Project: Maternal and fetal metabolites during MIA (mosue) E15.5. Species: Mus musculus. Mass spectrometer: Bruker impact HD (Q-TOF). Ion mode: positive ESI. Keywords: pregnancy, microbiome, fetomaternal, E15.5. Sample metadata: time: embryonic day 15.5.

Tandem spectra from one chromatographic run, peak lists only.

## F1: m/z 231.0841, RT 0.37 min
above 20% of base peak: 231.084
below 20%: 101.021, 114.067, 115.084, 122.063, 123.078, 128.037, 132.102, 154.043, 164.048, 170.973, 176.026, 185.124, 202.082, 202.973, 207.009, 212.091, 214.106

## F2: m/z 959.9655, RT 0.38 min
above 20% of base peak: 957.994, 959.967
below 20%: 133.097, 218.071, 238.015, 248.085, 276.047, 276.111, 308.081, 359.023, 422.002, 441.142, 653.008, 698.096, 727.097, 751.124, 789.987, 890.274

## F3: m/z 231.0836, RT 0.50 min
above 20% of base peak: 231.084
below 20%: 97.969, 112.016, 114.070, 126.087, 137.044, 168.102, 175.128, 180.019, 195.143, 213.095, 214.071

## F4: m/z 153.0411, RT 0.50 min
above 20% of base peak: 153.039
below 20%: 93.068, 110.026, 130.008, 130.965, 131.001, 135.100, 136.014

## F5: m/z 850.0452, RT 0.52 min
above 20% of base peak: 808.001, 850.044
below 20%: 137.043, 236.962, 245.939, 246.121, 246.920, 319.930, 396.000, 426.106, 543.969, 563.968, 656.945, 675.979, 696.018, 809.001, 810.004, 847.277

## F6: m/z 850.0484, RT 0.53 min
above 20% of base peak: 808.001, 850.047
below 20%: 166.059, 183.955, 245.936, 290.071, 339.940, 408.985, 431.951, 456.954, 532.197, 548.917, 638.008, 655.948, 675.989, 676.988, 693.996, 809.004

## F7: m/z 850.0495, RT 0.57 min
above 20% of base peak: 807.998, 809.005, 850.053
below 20%: 175.987, 245.939, 358.921, 431.950, 467.790, 493.161, 524.500, 525.962, 563.967, 565.440, 583.975, 631.960, 656.022, 675.983, 676.985

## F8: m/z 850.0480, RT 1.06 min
above 20% of base peak: 808.001, 808.998, 850.055
below 20%: 175.992, 245.939, 247.931, 289.038, 320.905, 391.054, 413.095, 445.165, 543.957, 563.977, 564.876, 583.968, 584.959, 675.995, 809.064

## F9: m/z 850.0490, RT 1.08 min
above 20% of base peak: 807.997, 850.052
below 20%: 161.985, 245.089, 245.944, 288.008, 299.928, 471.967, 563.959, 584.006, 606.172, 675.989, 692.024, 694.009, 696.004, 805.130, 807.815, 808.999

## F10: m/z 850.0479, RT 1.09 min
above 20% of base peak: 808.002, 850.041
below 20%: 241.017, 254.974, 266.925, 298.007, 319.929, 339.938, 431.948, 543.978, 613.089, 656.982, 675.989, 769.231, 791.121, 807.895, 809.002, 809.999

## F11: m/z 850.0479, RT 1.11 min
above 20% of base peak: 807.998, 850.045
below 20%: 182.970, 245.933, 272.108, 338.924, 391.933, 475.683, 523.952, 543.954, 547.971, 583.977, 584.973, 635.979, 655.982, 675.982, 676.972, 808.991

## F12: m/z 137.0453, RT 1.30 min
above 20% of base peak: 137.046
below 20%: 76.104

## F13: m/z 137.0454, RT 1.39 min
above 20% of base peak: 137.043
below 20%: 77.024, 119.036

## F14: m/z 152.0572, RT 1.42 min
above 20% of base peak: 152.057
below 20%: 89.064, 132.957, 133.927, 134.972, 135.026

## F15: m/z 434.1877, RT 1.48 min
above 20% of base peak: 434.186
below 20%: 115.062, 116.071, 140.068, 239.080, 272.140, 287.086, 303.978, 317.136, 323.163, 335.116, 337.199, 345.029, 349.070, 378.843, 417.157, 419.085, 432.059

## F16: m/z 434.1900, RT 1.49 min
above 20% of base peak: 434.186
below 20%: 127.087, 195.969, 200.092, 201.077, 213.010, 224.082, 240.169, 246.125, 271.161, 287.048, 304.128, 307.087, 313.207, 353.121, 399.128, 406.196, 432.170

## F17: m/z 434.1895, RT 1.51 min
above 20% of base peak: 434.189
below 20%: 115.964, 130.091, 153.105, 161.056, 169.098, 187.141, 239.180, 246.117, 255.025, 264.140, 298.108, 305.133, 333.139, 350.220, 363.080, 377.107, 416.180

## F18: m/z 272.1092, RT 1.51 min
above 20% of base peak: 272.111
below 20%: 84.079, 91.062, 112.051, 128.079, 134.061, 154.028, 157.055, 161.108, 167.123, 168.069, 181.051, 197.028, 198.042, 206.894, 250.087, 253.144, 263.111

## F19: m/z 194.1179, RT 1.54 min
above 20% of base peak: 194.120
below 20%: 109.040, 109.991, 110.051, 117.071, 131.091, 132.050, 132.956, 133.086, 135.042, 150.969, 154.977, 165.022, 170.966, 170.987, 175.104, 175.959, 176.027

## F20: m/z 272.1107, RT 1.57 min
above 20% of base peak: 141.099, 272.109
below 20%: 93.030, 114.069, 120.080, 130.088, 132.948, 156.077, 162.102, 164.039, 175.089, 176.054, 181.078, 216.082, 217.106, 229.072, 254.033, 255.024

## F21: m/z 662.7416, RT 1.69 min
above 20% of base peak: 126.055, 138.052, 144.068, 184.060, 186.078, 204.088, 222.099, 274.118, 291.122, 436.196, 471.174, 471.682, 582.221, 662.736
below 20%: 85.027, 168.066, 593.429, 661.231

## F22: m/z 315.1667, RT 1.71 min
above 20% of base peak: 114.067, 273.053, 297.146, 315.163
below 20%: 99.042, 102.093, 128.035, 132.961, 179.067, 203.115, 226.023, 232.035, 234.086, 252.111, 254.060, 297.828, 304.186, 313.135

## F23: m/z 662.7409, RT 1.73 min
above 20% of base peak: 91.038, 138.053, 186.078, 204.086, 205.089, 222.099, 273.105, 291.120, 298.131, 472.688, 573.223, 581.727, 662.742
below 20%: 139.037, 255.176, 320.151, 437.142, 471.171

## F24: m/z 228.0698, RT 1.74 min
above 20% of base peak: 86.096, 176.017, 182.130, 212.097, 228.068
below 20%: 95.085, 97.027, 116.069, 124.042, 133.032, 138.088, 149.056, 160.994, 181.054, 189.090, 209.045, 209.080, 211.121

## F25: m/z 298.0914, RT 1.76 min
above 20% of base peak: 192.029, 218.045, 262.074, 296.181, 298.091
below 20%: 109.062, 140.004, 153.133, 170.062, 172.045, 193.038, 193.106, 194.082, 205.051, 232.054, 236.062, 264.093, 296.146

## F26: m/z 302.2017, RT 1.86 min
above 20% of base peak: 102.091, 114.067, 302.198
below 20%: 86.094, 126.094, 132.102, 152.050, 166.058, 173.088, 174.054, 215.121, 239.108, 245.127, 255.100, 256.138, 259.171, 265.117, 283.136

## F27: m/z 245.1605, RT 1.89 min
above 20% of base peak: 114.067, 245.163
below 20%: 99.067, 113.962, 116.070, 123.119, 132.104, 133.032, 143.994, 167.105, 175.124, 181.050, 182.079, 182.127, 187.085, 191.085, 202.014, 234.066

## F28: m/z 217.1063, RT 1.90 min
above 20% of base peak: 150.965, 172.132, 217.104
below 20%: 105.044, 109.087, 113.070, 115.051, 132.957, 135.046, 154.085, 167.092, 173.983, 175.121, 176.092, 177.004, 188.108, 191.075, 195.031

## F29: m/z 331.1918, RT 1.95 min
above 20% of base peak: 81.916, 173.094, 285.179, 315.133, 331.195
below 20%: 115.091, 123.043, 141.102, 157.109, 172.112, 199.081, 203.058, 203.104, 214.108, 249.089, 275.053, 287.166, 291.680

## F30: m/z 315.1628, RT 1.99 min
above 20% of base peak: 79.058, 84.081, 114.067, 130.046, 149.060, 157.097, 179.127, 185.094, 194.030, 199.133, 216.116, 218.003, 229.160, 269.193, 313.090, 313.156, 313.211, 315.162

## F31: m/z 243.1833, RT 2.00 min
above 20% of base peak: 102.090, 243.184
below 20%: 86.097, 103.094, 120.085, 123.095, 123.118, 124.119, 128.041, 128.107, 155.968, 160.988, 168.075, 185.073, 197.129, 204.087, 206.086, 223.088

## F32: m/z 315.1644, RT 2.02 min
above 20% of base peak: 114.067, 184.080, 185.086, 215.137, 273.116, 285.135
below 20%: 86.036, 86.091, 123.116, 149.057, 165.060, 173.130, 217.126, 225.097, 249.106, 254.149, 275.106, 297.144

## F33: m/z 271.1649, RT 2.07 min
above 20% of base peak: 271.165
below 20%: 101.130, 136.078, 144.056, 144.099, 152.072, 191.043, 192.069, 198.086, 202.106, 207.258, 222.076, 225.116, 227.101, 231.141, 252.085, 253.147, 269.129

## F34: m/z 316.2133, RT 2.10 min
above 20% of base peak: 84.079, 116.073, 117.074, 136.059, 195.113, 195.132, 200.184, 211.150, 216.128, 227.074, 227.172, 231.079, 274.127, 277.130, 298.157, 298.673, 307.678, 316.213

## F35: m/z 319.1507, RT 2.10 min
above 20% of base peak: 231.075, 277.132, 302.126, 319.152
below 20%: 102.094, 124.080, 132.045, 134.060, 150.053, 174.080, 185.088, 188.067, 233.136, 242.090, 257.101, 259.118, 275.163, 303.125

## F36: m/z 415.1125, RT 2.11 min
above 20% of base peak: 162.055, 190.052, 208.061
below 20%: 84.081, 114.063, 116.073, 134.061, 163.058, 174.090, 182.141, 209.066, 262.149, 328.320, 352.097, 361.174, 365.071, 413.065, 413.254

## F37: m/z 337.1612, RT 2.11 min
above 20% of base peak: 234.122
below 20%: 124.077, 146.060, 162.054, 164.075, 174.069, 206.120, 208.066, 235.127, 252.131, 255.177, 278.120, 289.125, 306.155, 317.152, 319.123, 335.138, 337.163

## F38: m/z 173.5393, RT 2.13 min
above 20% of base peak: 132.955, 143.006, 147.015, 148.037, 161.011, 162.034, 170.016
below 20%: 97.066, 113.964, 129.002, 130.074, 149.054, 149.935, 151.085, 155.975, 161.049, 162.010, 163.016

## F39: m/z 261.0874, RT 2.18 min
above 20% of base peak: 104.052, 120.080, 145.076, 170.063, 188.071
below 20%: 116.069, 140.079, 161.133, 177.008, 185.010, 189.078, 195.024, 204.025, 208.145, 217.092, 218.045, 219.026, 257.082

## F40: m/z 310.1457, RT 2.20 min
above 20% of base peak: 146.025, 310.145
below 20%: 84.080, 119.045, 120.081, 157.099, 161.056, 181.087, 182.054, 211.100, 218.041, 231.071, 238.018, 239.065, 245.100, 292.102, 294.122, 300.144

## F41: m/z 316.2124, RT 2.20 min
above 20% of base peak: 102.090, 123.118, 132.099, 173.123, 257.126, 314.133, 314.171, 316.212
below 20%: 84.085, 109.098, 115.038, 120.083, 147.120, 152.108, 169.077, 182.080, 184.171, 192.079

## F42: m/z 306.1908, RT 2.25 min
above 20% of base peak: 130.065, 306.192
below 20%: 86.094, 113.045, 116.070, 120.079, 143.082, 163.034, 177.006, 187.143, 210.150, 246.079, 261.118, 282.048, 287.108, 290.104, 304.071, 304.146

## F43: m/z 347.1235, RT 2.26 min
above 20% of base peak: 311.104, 329.113, 331.126, 345.144, 347.127
below 20%: 189.066, 194.077, 201.121, 207.071, 211.086, 225.087, 229.125, 239.084, 268.065, 285.084, 328.167, 330.148, 345.212

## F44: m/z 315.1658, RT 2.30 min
above 20% of base peak: 114.065, 315.166
below 20%: 115.070, 130.069, 160.040, 194.001, 210.111, 218.083, 232.095, 236.091, 250.107, 253.114, 254.130, 277.124, 278.107, 279.102, 313.135, 313.205

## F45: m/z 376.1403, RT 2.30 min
above 20% of base peak: 86.098, 130.088, 173.076, 210.072, 233.076, 243.082, 253.083, 254.084, 255.102, 270.107, 295.100, 297.107, 313.108, 328.182, 330.129, 341.095, 356.174, 376.142

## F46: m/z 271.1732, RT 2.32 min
above 20% of base peak: 107.050, 165.089, 191.070, 271.171
below 20%: 110.070, 130.051, 135.079, 147.042, 150.070, 158.101, 159.119, 164.075, 183.099, 192.069, 204.081, 206.117, 250.139, 250.904

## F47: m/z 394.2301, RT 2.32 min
above 20% of base peak: 86.099, 185.164, 213.160, 296.223, 374.119, 375.154, 392.177
below 20%: 116.066, 123.043, 151.042, 249.154, 347.113, 362.437, 368.981, 373.090, 376.153, 377.128, 392.126

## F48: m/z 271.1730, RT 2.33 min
above 20% of base peak: 191.070, 271.173
below 20%: 107.050, 112.113, 129.136, 135.080, 149.137, 150.068, 155.116, 165.091, 166.087, 189.130, 192.072, 212.184, 224.084, 229.202, 250.167, 254.142

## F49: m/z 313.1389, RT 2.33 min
above 20% of base peak: 164.109, 208.099, 236.091, 250.107, 253.122, 260.093, 278.103, 311.165
below 20%: 114.068, 123.043, 180.102, 209.013, 220.096, 254.128, 262.105, 277.121, 279.117, 293.061

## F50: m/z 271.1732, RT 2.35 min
above 20% of base peak: 107.049, 165.090, 189.134, 191.070, 271.173
below 20%: 84.079, 112.110, 129.137, 135.048, 150.067, 151.073, 155.118, 192.074, 206.118, 229.202, 233.154, 250.170, 269.174

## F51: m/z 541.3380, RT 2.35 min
above 20% of base peak: 191.071, 541.340
below 20%: 159.115, 170.058, 192.072, 205.096, 247.092, 303.174, 362.239, 377.254, 378.252, 458.268, 498.487, 504.238, 507.499, 530.222, 538.336, 539.292

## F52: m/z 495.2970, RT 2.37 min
above 20% of base peak: 495.299
below 20%: 120.080, 146.063, 155.117, 197.098, 213.092, 225.092, 253.090, 307.036, 407.193, 421.213, 452.253, 466.268, 467.275, 475.187, 478.266, 493.215, 493.265

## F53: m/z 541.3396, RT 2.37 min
above 20% of base peak: 191.070, 541.338
below 20%: 129.137, 171.091, 188.072, 192.073, 205.100, 206.120, 294.225, 362.237, 377.251, 378.264, 425.187, 458.257, 459.266, 507.509, 509.171, 538.221

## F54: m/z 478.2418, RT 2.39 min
above 20% of base peak: 146.061, 174.055, 192.065
below 20%: 129.102, 171.154, 193.070, 269.180, 279.131, 289.106, 322.142, 350.137, 367.078, 414.209, 460.198, 475.179, 475.222, 476.191, 476.243

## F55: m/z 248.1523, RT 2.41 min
above 20% of base peak: 155.118, 225.091, 229.203, 248.151
below 20%: 84.077, 119.045, 120.061, 120.078, 130.117, 156.129, 179.084, 193.059, 196.085, 207.016, 224.966, 226.098, 227.144, 239.045

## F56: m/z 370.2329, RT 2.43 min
above 20% of base peak: 86.095, 368.213, 370.232
below 20%: 110.068, 121.100, 136.076, 137.030, 144.091, 146.059, 161.136, 199.080, 215.148, 251.148, 272.104, 324.231, 352.022, 352.159, 368.102

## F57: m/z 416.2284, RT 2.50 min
above 20% of base peak: 416.228
below 20%: 116.072, 123.119, 159.067, 185.075, 195.111, 202.117, 216.120, 222.111, 271.106, 308.106, 319.072, 341.057, 359.910, 392.796, 397.136, 401.232, 414.205

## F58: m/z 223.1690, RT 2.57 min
above 20% of base peak: 95.088, 163.038, 223.167
below 20%: 81.068, 113.055, 117.074, 121.104, 122.067, 129.034, 142.961, 149.095, 161.056, 176.131, 179.002, 208.759, 209.065, 209.827, 221.074

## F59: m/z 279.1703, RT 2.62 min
above 20% of base peak: 86.097, 120.082, 121.068, 121.085, 166.089
below 20%: 111.045, 160.079, 167.085, 169.092, 171.070, 172.084, 185.115, 191.013, 203.001, 232.095, 237.077, 262.994, 274.998

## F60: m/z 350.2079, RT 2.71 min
above 20% of base peak: 81.070, 143.097, 181.097, 202.112, 216.125, 245.142, 248.138, 250.156, 350.206
below 20%: 156.104, 160.130, 207.142, 240.050, 249.080, 264.047, 302.216, 330.176, 348.184

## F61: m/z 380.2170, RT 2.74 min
above 20% of base peak: 187.142, 188.149, 215.139, 315.685, 380.215
below 20%: 86.095, 101.065, 120.080, 142.120, 146.094, 216.137, 231.082, 253.139, 256.041, 357.156, 361.182, 378.202, 378.679

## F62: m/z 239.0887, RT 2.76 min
above 20% of base peak: 239.089
below 20%: 123.118, 137.062, 150.965, 168.084, 169.078, 177.008, 183.063, 193.097, 205.067, 206.127, 208.116, 217.016, 221.095, 221.129, 223.041, 229.079, 233.142

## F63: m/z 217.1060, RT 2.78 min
above 20% of base peak: 101.058, 105.037, 111.048, 116.988, 123.077, 129.054, 132.969, 144.080, 150.969, 152.971, 155.057, 162.098, 164.138, 173.060, 173.082, 173.986, 183.102, 199.104

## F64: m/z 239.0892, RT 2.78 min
above 20% of base peak: 239.088
below 20%: 99.116, 119.076, 148.073, 163.079, 169.089, 208.099, 210.041, 215.107, 216.140, 221.162

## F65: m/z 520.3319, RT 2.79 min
above 20% of base peak: 89.060, 503.307, 504.312, 520.334
below 20%: 86.098, 166.082, 177.056, 177.117, 185.170, 276.078, 276.098, 291.129, 415.251, 456.156, 502.695, 517.260, 518.177, 518.248

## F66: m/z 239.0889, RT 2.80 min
above 20% of base peak: 239.090
below 20%: 99.044, 101.060, 102.090, 120.083, 130.066, 156.074, 160.071, 161.067, 174.989, 177.007, 178.082, 194.119, 205.123, 216.002, 219.169, 220.992, 226.265

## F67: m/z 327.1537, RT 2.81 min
above 20% of base peak: 126.090, 143.095, 200.092, 202.105, 250.101, 256.829, 292.120, 327.154
below 20%: 123.111, 127.095, 136.076, 137.076, 145.052, 178.059, 264.129, 284.200, 308.156, 325.158

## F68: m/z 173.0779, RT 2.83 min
above 20% of base peak: 150.013, 173.078
below 20%: 111.975, 113.982, 125.970, 128.111, 130.991, 132.002, 139.017, 141.054, 148.977, 150.042, 155.069, 155.971, 167.949

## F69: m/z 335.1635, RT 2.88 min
above 20% of base peak: 128.071, 149.073, 159.061, 205.101, 317.151, 318.156, 319.190
below 20%: 87.102, 120.080, 139.081, 140.077, 202.102, 205.069, 245.087, 257.076, 271.107, 315.120, 315.169

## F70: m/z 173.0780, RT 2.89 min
above 20% of base peak: 173.077
below 20%: 90.902, 95.089, 116.073, 131.929, 131.999, 144.066, 149.936, 150.015, 160.175

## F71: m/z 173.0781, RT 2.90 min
above 20% of base peak: 173.080
below 20%: 111.982, 125.059, 139.020, 150.010, 162.068, 167.973, 168.980

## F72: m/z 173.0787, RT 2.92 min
above 20% of base peak: 173.080
below 20%: 108.905, 132.958, 146.061, 148.995, 149.937, 150.016, 151.003, 155.974, 169.017

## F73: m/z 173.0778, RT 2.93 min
above 20% of base peak: 129.063, 150.012, 155.976, 173.078
below 20%: 121.022, 126.995, 127.024, 131.992, 139.018, 149.002, 149.939, 153.978

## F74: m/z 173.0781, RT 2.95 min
above 20% of base peak: 108.910, 130.999, 149.002, 149.941, 150.020, 150.971, 167.015
